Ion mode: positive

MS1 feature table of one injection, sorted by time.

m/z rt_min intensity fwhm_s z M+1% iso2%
164.000 8.38 3.0e0 5 - - -
287.891 8.39 4.1e0 4 - - -
114.083 8.39 3.0e0 5 - - -
156.975 8.41 2.2e1 5 - - -
124.957 8.41 3.0e0 5 - - -
112.518 8.42 9.1e0 10 - - -
408.814 8.42 3.0e0 4 - - -
139.992 8.43 2.1e1 9 - - -
115.967 8.43 1.9e1 3 - - -
165.984 8.43 9.1e0 3 - - -
158.003 8.44 1.9e1 5 - - -
114.070 8.44 5.1e0 7 - - -
258.886 8.45 1.7e1 9 - - -
497.755 8.45 3.0e0 3 - - -
147.980 8.46 3.0e0 5 - - -
169.979 8.47 2.5e1 20 - - -
111.982 8.47 2.0e1 3 - - -
171.994 8.47 1.8e1 15 - - -
144.985 8.47 8.1e0 3 - - -
125.968 8.47 4.8e0 4 - - -
159.968 8.47 1.6e1 3 - - -
111.518 8.50 1.3e1 5 - - -
101.507 8.50 5.1e0 5 - - -
151.952 8.50 4.1e0 3 - - -
112.518 8.51 1.1e1 7 - - -
109.019 8.51 4.1e0 3 - - -
284.901 8.51 3.0e0 5 - - -
159.963 8.52 1.3e1 2 - - -
117.938 8.52 8.3e0 4 - - -
169.985 8.52 1.5e1 7 - - -
131.972 8.52 6.2e0 6 - - -
110.523 8.53 7.1e0 4 - - -
125.965 8.54 8.1e0 3 - - -
114.969 8.56 9.1e0 4 - - -
284.901 8.56 3.0e0 5 - - -
139.988 8.57 1.8e1 4 - - -
178.996 8.57 4.1e0 10 - - -
111.982 8.57 2.4e1 3 - - -
145.932 8.57 1.6e1 3 - - -
115.962 8.58 1.9e1 6 - - -
111.523 8.58 1.6e1 11 - - -
184.983 8.60 1.9e1 3 - - -
115.966 8.62 1.7e1 12 - - -
101.074 8.62 6.1e0 5 - - -
101.009 8.62 4.1e0 3 - - -
187.991 8.62 3.0e0 3 - - -
111.987 8.63 2.6e1 6 - - -
158.005 8.63 2.0e1 3 - - -
137.986 8.63 5.1e0 3 - - -
149.022 8.63 3.0e0 3 - - -
187.953 8.64 6.1e0 4 - - -
153.978 8.66 1.0e1 3 - - -
427.134 8.66 3.0e0 5 - - -
126.953 8.67 4.1e0 5 - - -
167.978 8.67 3.0e0 6 - - -
143.033 8.68 6.1e0 4 - - -
282.224 8.68 3.0e0 4 - - -
149.960 8.69 8.3e0 4 - - -
169.975 8.70 1.7e1 4 - - -
112.958 8.70 1.4e1 6 - - -
110.520 8.70 5.1e0 6 - - -
112.521 8.71 6.5e0 4 - - -
101.069 8.71 4.1e0 7 - - -
231.963 8.71 4.1e0 5 - - -
145.937 8.72 1.7e1 4 - - -
241.886 8.73 1.8e1 4 - - -
112.963 8.73 1.6e1 5 - - -
117.931 8.73 8.2e0 7 - - -
410.782 8.74 3.0e0 4 - - -
497.318 8.74 3.0e0 4 - - -
169.981 8.74 2.0e1 4 - - -
145.930 8.74 1.1e1 5 - - -
141.965 8.75 4.2e1 6 - - -
139.990 8.75 1.8e1 4 - - -
111.519 8.76 1.6e1 15 - - -
113.015 8.76 9.0e0 4 - - -
148.970 8.76 4.1e0 3 - - -
102.033 8.77 9.1e0 4 - - -
110.517 8.77 4.1e0 4 - - -
110.020 8.78 2.7e1 36 - - -
114.973 8.78 1.2e1 11 - - -
101.506 8.78 3.3e0 6 - - -
146.990 8.78 3.0e0 3 - - -
154.987 8.79 2.1e1 5 - - -
100.014 8.79 6.1e0 8 - - -
151.980 8.79 4.1e0 5 - - -
158.004 8.80 1.7e1 8 - - -
147.931 8.80 3.0e0 3 - - -
156.974 8.82 1.8e1 3 - - -
100.507 8.83 1.7e1 5 - - -
187.962 8.83 8.1e0 7 - - -
126.960 8.83 7.1e0 5 - - -
183.956 8.84 3.0e0 4 - - -
115.964 8.85 1.8e1 3 - - -
102.043 8.85 3.0e0 3 - - -
182.962 8.86 1.1e1 4 - - -
184.990 8.87 1.4e1 4 - - -
274.283 8.87 4.1e0 5 - - -
169.978 8.89 1.9e1 5 - - -
156.970 8.89 1.7e1 4 - - -
